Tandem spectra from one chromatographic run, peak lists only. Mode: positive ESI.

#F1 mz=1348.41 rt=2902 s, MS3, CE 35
(1211.8250,39), (1146.2798,17), (1037.9536,53),
(709.0270,100)

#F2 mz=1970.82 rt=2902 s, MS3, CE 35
(1967.8313,59), (1963.9548,4), (1962.7976,7),
(1960.6780,18), (1959.4885,5), (1956.3284,17),
(1951.7849,10), (1947.2800,6), (1945.7446,100),
(1942.0916,19), (1941.2947,29), (1940.1060,5),
(1935.2205,3), (1931.1443,16), (1928.9561,4),
(1926.0422,18), (1924.0811,79), (1920.3130,3),
(1918.3196,9), (1908.7141,12), (1906.4597,5),
(1905.5327,29), (1903.4856,8), (1891.5415,4),
(1887.9482,22), (1878.3269,4), (1872.4653,5),
(1861.5193,6), (1851.0303,5), (1835.1909,7),
(1821.4546,4), (1818.6641,9), (1809.6750,8),
(1794.3008,4), (1759.6890,8), (1742.0667,4)

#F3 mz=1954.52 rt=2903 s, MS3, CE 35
(1951.5178,8), (1950.4868,100), (1948.2209,43),
(1947.2280,4), (1941.7893,15), (1936.7668,4),
(1928.8777,19), (1925.8074,58), (1924.4866,8),
(1923.2959,4), (1917.7532,7), (1916.3916,55),
(1915.6311,6), (1914.5266,41), (1911.4229,15),
(1907.4548,95), (1895.9041,4), (1885.7783,9),
(1880.1074,14), (1866.2410,4), (1861.8650,10),
(1860.0876,4), (1854.4102,3), (1848.7202,66),
(1840.9951,3), (1819.5105,6), (1818.0496,5),
(1800.3718,20), (1788.7922,5), (1751.0134,3),
(1683.8215,3), (1681.1863,3), (1629.4202,3),
(1611.8257,3), (1326.8640,4), (741.5531,4)

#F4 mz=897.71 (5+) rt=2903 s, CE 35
(1999.9064,4), (1997.5255,4), (1996.3639,10),
(1994.1737,4), (1992.5784,3), (1987.3899,26),
(1986.1033,13), (1985.2743,6), (1980.2189,11),
(1979.4955,6), (1974.9376,4), (1969.2706,4),
(1966.7496,5), (1964.3215,2), (1961.5251,5),
(1960.5715,3), (1959.3650,29), (1958.3425,9),
(1957.4210,9), (1953.9618,6), (1951.2483,8),
(1946.8768,3), (1943.9020,3), (1937.4562,100),
(1926.4330,49), (1923.8026,4), (1907.0260,3),
(1900.0035,3), (1894.4231,8), (1876.7592,2),
(1849.1840,6), (1834.4432,3), (1789.2928,3),
(1074.2810,2), (965.3413,3), (881.7220,9)

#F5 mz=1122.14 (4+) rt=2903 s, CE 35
(1999.5438,100), (1996.5422,6), (1995.3199,94),
(1994.3143,10), (1990.4069,16), (1989.7240,8),
(1988.2825,31), (1976.0686,20), (1975.1864,18),
(1973.7786,9), (1972.2903,13), (1968.3229,8),
(1963.0769,5), (1962.1360,8), (1959.7850,6),
(1959.1819,6), (1954.5980,7), (1952.4827,19),
(1948.7579,7), (1945.6256,6), (1942.9905,34),
(1939.9266,7), (1935.2777,40), (1932.3700,9),
(1930.7445,29), (1924.3196,12), (1921.4451,6),
(1905.5875,32), (1884.4626,9), (1878.3104,23),
(1849.8536,6), (1791.9120,8), (1104.9976,4),
(1103.8319,8), (1097.8253,12), (1092.7258,7)

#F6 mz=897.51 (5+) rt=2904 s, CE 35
(1999.6619,20), (1998.0460,38), (1996.2797,57),
(1995.0212,35), (1990.3010,38), (1988.7107,7),
(1987.6334,92), (1986.0243,26), (1982.2650,33),
(1979.2936,13), (1975.1492,14), (1974.0452,42),
(1972.0741,8), (1967.4875,15), (1962.4913,9),
(1960.9758,37), (1959.3361,100), (1958.6965,7),
(1953.9539,13), (1952.4672,5), (1935.3068,10),
(1930.4124,6), (1927.9364,11), (1926.7640,11),
(1907.2386,9), (1906.4176,15), (1892.9548,15),
(1860.7947,7), (1319.9423,7), (1092.7429,5),
(1072.9377,5), (1063.8578,6), (881.2918,7),
(880.2537,7), (870.2438,8), (814.7477,14)

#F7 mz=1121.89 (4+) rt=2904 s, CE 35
(1994.5621,44), (1991.9485,19), (1990.0636,22),
(1983.4193,100), (1974.0653,11), (1971.8645,7),
(1967.2649,18), (1965.5515,21), (1963.2616,35),
(1938.7030,19), (1913.6017,10), (1898.5339,25),
(1885.8256,15), (1861.2089,8), (1845.0079,7),
(1813.8250,35), (1610.0132,12), (1461.0541,11),
(1348.3788,40), (1302.2039,8), (1266.9919,7),
(1247.9625,60), (1195.7335,49), (1151.6281,20),
(1106.8759,10), (1103.6077,19), (1102.1277,15),
(1092.1752,30), (1073.7114,21), (1063.9753,29),
(1046.2512,10), (1040.7919,9), (1024.7529,7),
(1008.4286,22), (965.3590,8), (898.7677,15)

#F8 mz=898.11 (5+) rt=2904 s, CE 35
(1995.2899,12), (1994.4091,3), (1992.6530,24),
(1989.3719,25), (1987.3373,10), (1986.3982,44),
(1985.0863,8), (1981.6910,2), (1979.1847,3),
(1977.7081,7), (1972.5350,100), (1964.9006,22),
(1962.1155,30), (1956.7473,3), (1952.0675,4),
(1948.7626,3), (1938.3041,4), (1935.4436,15),
(1933.7145,5), (1927.1804,10), (1924.1169,13),
(1917.5031,4), (1915.0872,3), (1899.7756,2),
(1897.4147,5), (1882.4999,2), (1872.1925,4),
(1846.8339,11), (1036.4885,3), (881.6036,25),
(874.6368,2), (799.6420,7), (782.7662,2),
(781.4982,2), (764.4631,2), (753.6771,2)

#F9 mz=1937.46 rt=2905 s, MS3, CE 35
(1935.8933,100), (1933.7537,40), (1928.5222,36),
(1926.7688,2), (1926.0850,8), (1924.8130,9),
(1922.8303,5), (1921.0417,16), (1918.0266,9),
(1916.9451,15), (1911.5044,43), (1906.8252,3),
(1903.4392,25), (1899.7114,6), (1898.8313,27),
(1897.0762,13), (1888.5315,6), (1887.3506,51),
(1886.1968,3), (1882.5527,3), (1868.9531,46),
(1858.4749,27), (1850.2693,3), (1849.3347,14),
(1848.1685,9), (1840.3743,4), (1833.6614,4),
(1825.7854,7), (1819.6553,3), (1816.7998,3),
(1811.2876,4), (1799.0090,26), (1797.8987,3),
(1792.8420,4), (1193.5613,3), (955.9898,4)

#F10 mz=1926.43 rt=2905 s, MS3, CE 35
(1922.2881,9), (1913.9656,4), (1912.8923,3),
(1911.2231,2), (1907.0396,8), (1905.5225,6),
(1902.6792,6), (1900.1328,10), (1899.1033,5),
(1897.1282,2), (1894.4644,6), (1892.0652,1),
(1890.1033,5), (1883.0417,2), (1879.5757,3),
(1877.0522,13), (1874.4993,100), (1871.5776,4),
(1867.3755,1), (1858.8667,7), (1847.0974,1),
(1845.5325,6), (1842.5117,17), (1831.3184,1),
(1829.8743,1), (1816.0171,17), (1807.7090,1),
(1806.8838,4), (1798.8787,32), (1782.3606,2),
(1780.8640,4), (1765.0193,1), (1759.7617,8),
(1751.0884,1), (1690.7820,1), (884.5662,1)

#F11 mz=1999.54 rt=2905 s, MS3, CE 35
(1997.8987,100), (1997.0254,4), (1995.0588,22),
(1991.4136,3), (1988.5955,16), (1987.8408,2),
(1986.7493,7), (1982.5652,17), (1981.2251,2),
(1976.5283,51), (1975.5571,6), (1972.6023,16),
(1971.4348,20), (1969.7837,7), (1967.7659,2),
(1960.4890,9), (1959.8445,2), (1958.4653,11),
(1956.7615,5), (1952.6360,13), (1946.5808,6),
(1944.9773,2), (1944.2571,13), (1937.3367,3),
(1933.5015,11), (1924.5342,7), (1920.2212,31),
(1916.5159,3), (1912.9294,3), (1912.2832,16),
(1905.7092,3), (1893.5391,9), (1890.9844,3),
(1860.7620,5), (1859.7126,3), (1815.4443,2)

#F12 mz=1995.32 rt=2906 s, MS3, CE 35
(1993.5837,13), (1992.3674,11), (1991.0750,7),
(1988.2615,33), (1984.8992,4), (1983.5332,2),
(1981.9504,5), (1976.3523,5), (1974.5364,2),
(1973.2024,100), (1971.9080,6), (1970.4348,8),
(1968.1951,2), (1964.5886,3), (1962.5415,2),
(1960.9905,3), (1958.2092,4), (1957.4402,4),
(1954.2944,17), (1951.3274,4), (1946.9851,4),
(1937.9011,4), (1933.1423,2), (1931.9592,4),
(1928.8647,3), (1925.5835,2), (1902.4150,11),
(1899.3198,2), (1874.5071,1), (1868.5999,2),
(1854.4670,1), (1825.9797,3), (1815.3401,2),
(1811.6545,1), (1798.5347,3), (1775.0266,2)

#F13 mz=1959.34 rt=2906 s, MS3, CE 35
(1957.0500,14), (1955.1697,33), (1954.2759,20),
(1953.4265,28), (1952.1465,7), (1950.8557,6),
(1946.6077,30), (1942.8215,5), (1941.7048,100),
(1939.7961,4), (1938.2332,5), (1936.8743,21),
(1933.3362,42), (1931.9612,24), (1930.9397,4),
(1925.5002,28), (1924.8503,25), (1922.6990,6),
(1921.1682,16), (1915.6458,5), (1914.6829,8),
(1909.0291,8), (1903.2957,34), (1897.3269,18),
(1888.2566,6), (1885.7153,4), (1872.2996,24),
(1869.2603,22), (1862.2104,4), (1861.1128,4),
(1851.3921,8), (1846.6848,9), (1834.9829,18),
(1833.1450,3), (1791.4583,5), (1707.6658,3)

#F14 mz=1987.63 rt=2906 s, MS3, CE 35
(1983.6394,4), (1982.4844,5), (1980.9348,2),
(1978.4622,100), (1977.5171,13), (1974.5122,2),
(1973.1538,13), (1971.7905,2), (1970.1860,12),
(1968.8657,74), (1968.2183,14), (1967.3887,1),
(1964.8501,5), (1954.4465,10), (1947.2424,4),
(1944.9355,22), (1944.0090,4), (1939.1494,6),
(1937.0911,1), (1933.9878,2), (1931.0681,3),
(1929.8599,2), (1928.1672,13), (1926.6135,38),
(1925.4050,1), (1924.0471,10), (1923.3057,2),
(1914.4600,5), (1911.5857,6), (1910.8396,2),
(1902.1030,2), (1876.7207,2), (1864.6357,3),
(1856.8875,3), (1853.7874,1), (1797.7739,3)

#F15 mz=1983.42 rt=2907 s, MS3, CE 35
(1978.9612,100), (1976.8538,18), (1974.3655,23),
(1973.3171,83), (1969.6501,14), (1967.3547,26),
(1966.5769,59), (1965.9592,10), (1964.7864,23),
(1959.5261,8), (1958.3479,24), (1954.5857,12),
(1952.9419,59), (1950.0012,9), (1947.0515,33),
(1945.6538,64), (1944.5930,56), (1943.1108,35),
(1939.3328,93), (1929.0481,23), (1925.5117,10),
(1922.8450,43), (1916.4968,57), (1915.7510,9),
(1911.9084,64), (1910.4177,15), (1901.7742,8),
(1898.1431,6), (1891.3887,8), (1888.9060,14),
(1888.0813,17), (1886.1851,9), (1880.0718,31),
(1874.2100,7), (1870.3186,58), (1781.0081,8)

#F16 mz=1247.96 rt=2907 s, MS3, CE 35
(1225.5963,18), (1177.0359,51), (1161.7231,83),
(1113.2172,100), (962.9525,68), (744.0682,30),
(604.5460,31), (580.6656,35), (413.8781,21),
(388.0016,16)

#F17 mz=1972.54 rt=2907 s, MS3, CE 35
(1971.0330,2), (1970.1289,60), (1969.4143,32),
(1967.8669,3), (1965.7026,26), (1964.3767,100),
(1960.5115,16), (1959.8181,4), (1958.3149,6),
(1956.2454,3), (1954.9539,4), (1954.0515,72),
(1952.6462,4), (1950.1243,17), (1949.1921,26),
(1946.8088,12), (1943.3992,41), (1941.7427,3),
(1940.1562,12), (1934.9763,17), (1923.2117,5),
(1915.5605,6), (1904.6230,29), (1897.8254,2),
(1893.6462,19), (1891.6897,28), (1890.5955,2),
(1884.8506,4), (1862.4639,2), (1856.9792,12),
(1844.9072,5), (1826.2229,5), (1819.8716,2),
(1795.4263,18), (1743.7825,3), (1690.2473,2)

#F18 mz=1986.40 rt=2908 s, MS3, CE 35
(1984.8574,43), (1983.0527,18), (1981.8120,12),
(1980.5891,14), (1978.1853,46), (1976.0681,25),
(1969.9719,10), (1962.2959,30), (1961.5237,11),
(1957.7527,100), (1956.1584,16), (1955.3425,59),
(1950.2942,56), (1947.1545,29), (1941.7234,29),
(1940.2568,17), (1938.9275,31), (1937.9919,34),
(1934.5100,53), (1933.4089,12), (1926.3804,15),
(1924.8149,15), (1917.2969,13), (1913.4446,11),
(1909.8303,11), (1907.2456,55), (1903.5325,11),
(1898.8008,38), (1877.0088,12), (1873.0425,16),
(1866.9460,11), (1851.9014,16), (1842.6919,15),
(1777.2532,22), (1769.1497,16), (739.7543,19)

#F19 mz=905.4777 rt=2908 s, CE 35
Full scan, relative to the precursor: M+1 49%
(887.4475,4), (740.4268,32), (735.3726,100),
(712.5483,1), (641.4069,3), (570.3798,7),
(491.3606,13), (471.3041,2), (326.1724,2)

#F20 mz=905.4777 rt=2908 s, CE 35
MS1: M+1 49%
(887.9365,1), (741.4030,25), (740.4151,16),
(736.4084,100), (735.4219,51), (713.1720,2),
(642.4094,3), (641.3744,2), (571.3510,7),
(570.2960,6), (492.4122,11), (491.2832,18),
(472.1330,2), (471.0743,1), (416.3578,1),
(326.2007,2)

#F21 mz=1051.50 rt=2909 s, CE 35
(1034.3918,100), (1033.0901,48), (1016.4966,8),
(1007.2358,12), (990.0188,14), (976.1140,5),
(961.8188,30), (912.9242,20), (908.6755,18),
(904.9230,27), (898.6927,26), (890.4896,21),
(875.8766,10), (855.5869,20), (851.5583,14),
(825.4707,29), (791.2714,37), (786.2977,11),
(766.3425,7), (727.3407,17), (713.5986,7),
(695.7543,32), (671.7506,45), (644.4872,5),
(605.5426,28), (596.5223,18), (594.5132,19)

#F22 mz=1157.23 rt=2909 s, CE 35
(1139.7736,9), (1138.7599,44), (1137.3428,37),
(1130.6515,14), (1123.8923,66), (1122.8824,99),
(1116.2791,9), (1112.8452,100), (1111.2509,56),
(1095.7889,24), (1089.7312,10), (1071.6226,7),
(1055.2023,8), (1039.0098,24), (1034.9548,6),
(1020.4136,11), (1008.7207,3), (1007.9890,13),
(989.6355,17), (958.3391,22), (955.0115,33),
(908.3326,34), (893.6520,8), (876.3201,7),
(867.8688,40), (852.8258,10), (833.1973,3),
(805.7932,7), (751.9299,8), (742.4874,15),
(715.6907,26), (714.3373,16), (601.8975,9),
(586.4345,7), (548.1091,18)

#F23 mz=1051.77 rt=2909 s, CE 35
(1036.2136,40), (1034.6265,29), (1017.0415,64),
(990.8904,24), (990.0750,17), (979.7405,19),
(970.9116,91), (953.2427,18), (945.0305,54),
(944.0198,65), (939.6086,63), (937.5881,33),
(905.5114,92), (900.2794,30), (854.5990,18),
(844.4547,89), (837.5254,64), (782.5101,39),
(729.6948,24), (696.5915,22), (690.5219,45),
(680.5082,45), (666.3588,71), (645.5950,33),
(621.9402,62), (587.3993,15), (577.6002,29),
(491.1977,100), (457.5523,14), (451.3444,10),
(383.7114,19)

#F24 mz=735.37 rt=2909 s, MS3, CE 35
(717.3229,8), (689.3805,2), (638.4047,4),
(588.5799,1), (570.4140,79), (552.3971,5),
(542.2974,15), (491.2847,100), (473.3124,2),
(471.3873,12), (453.2446,6), (425.3847,9),
(326.1430,33), (298.1336,2), (245.1805,1),
(227.0270,9)

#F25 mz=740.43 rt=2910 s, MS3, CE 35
(722.4578,91), (712.4582,100), (704.5349,9),
(695.4228,23), (669.5424,35), (653.5644,9),
(643.2490,15), (641.5257,22), (625.1065,9),
(623.3200,33), (598.4502,15), (595.4013,19),
(593.4432,9), (572.5060,13), (570.3571,78),
(554.3619,10), (552.2692,12), (542.4012,24),
(527.4626,16), (524.4656,11), (514.5027,21),
(496.3951,91), (488.3250,7), (481.3891,7),
(478.3939,37), (471.2775,97), (452.9203,16),
(425.1707,57), (415.3079,22), (397.2547,7),
(387.2944,37), (381.1849,7), (379.1426,12),
(343.0255,10), (326.0378,8), (227.1656,11)

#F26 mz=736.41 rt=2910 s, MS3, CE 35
(718.5630,4), (700.3665,1), (690.4900,1),
(639.2690,6), (638.4667,2), (571.3388,78),
(570.4716,53), (553.4185,5), (552.3430,3),
(543.3980,14), (542.2374,7), (492.3215,100),
(491.2776,61), (474.4714,1), (472.3731,10),
(471.2774,7), (456.3972,1), (454.1132,5),
(453.2582,2), (445.3663,2), (444.4789,1),
(426.3369,7), (425.3545,6), (395.4227,1),
(357.3707,3), (327.1906,17), (326.2364,28),
(246.1281,1), (245.1004,3), (228.1372,5),
(226.9763,9)

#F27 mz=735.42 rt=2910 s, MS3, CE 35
(717.4771,7), (638.3425,6), (607.5659,1),
(570.4199,100), (552.3350,5), (542.3190,10),
(509.4361,1), (491.2777,95), (473.3498,4),
(471.3356,9), (453.2557,11), (425.3347,14),
(326.1761,31), (245.0038,3), (227.0545,6)

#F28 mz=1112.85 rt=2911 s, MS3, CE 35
(945.8109,74), (877.8802,100), (733.2188,79)

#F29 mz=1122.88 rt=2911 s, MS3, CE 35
(1082.5469,100), (678.0322,21), (632.5670,63)

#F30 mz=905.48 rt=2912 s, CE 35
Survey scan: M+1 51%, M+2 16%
(887.5178,2), (740.5033,30), (735.3823,100),
(712.3845,1), (641.3583,2), (570.3380,6),
(491.2878,14), (471.3807,1), (326.1252,2)

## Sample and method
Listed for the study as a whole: food metagenome, blank sample
Mass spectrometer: LTQ-FT (Thermo Fisher Scientific)
Run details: food: Cheeses (processed); organism: food metagenome
Dataset: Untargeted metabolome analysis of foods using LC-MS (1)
